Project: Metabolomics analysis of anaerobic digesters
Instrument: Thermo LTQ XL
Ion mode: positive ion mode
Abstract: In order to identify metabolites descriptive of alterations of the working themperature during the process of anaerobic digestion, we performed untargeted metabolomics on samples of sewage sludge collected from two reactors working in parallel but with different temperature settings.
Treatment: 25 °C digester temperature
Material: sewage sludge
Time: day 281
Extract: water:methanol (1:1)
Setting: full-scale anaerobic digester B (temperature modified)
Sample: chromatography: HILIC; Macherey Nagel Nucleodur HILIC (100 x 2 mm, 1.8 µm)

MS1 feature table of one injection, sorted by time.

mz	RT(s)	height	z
144.080	467	6.7e4	-
105.069	467	4.4e4	-
337.212	467	1.5e4	-
394.232	467	9.6e3	-
246.206	468	2.2e5	-
326.066	468	1.3e4	-
164.098	468	1.2e4	-
101.072	468	1.1e4	-
384.358	469	1.3e4	-
356.351	469	1.0e4	-
370.179	470	3.2e4	-
389.713	470	1.5e4	-
69.044	470	9.3e3	-
202.180	471	1.7e4	-
178.124	471	1.5e4	-
199.180	471	1.2e4	-
178.133	471	1.2e4	-
285.289	471	9.6e3	-
105.042	471	8.4e3	-
79.989	471	3.6e5	1
124.086	471	1.0e4	-
192.141	472	3.6e4	-
364.091	472	1.4e4	-
346.738	472	1.2e4	-
379.248	473	3.2e4	2
318.181	473	2.4e4	-
111.091	473	1.6e4	-
370.735	473	1.4e4	-
761.393	473	1.2e4	-
102.066	473	1.0e4	-
306.263	473	9.3e3	-
740.464	474	2.8e4	1
146.980	474	1.2e4	-
668.405	474	1.1e4	-
455.321	474	9.7e3	-
150.094	474	8.9e3	-
165.109	475	2.7e5	-
344.254	475	5.3e4	-
325.072	475	1.6e4	-
101.069	475	1.3e4	-
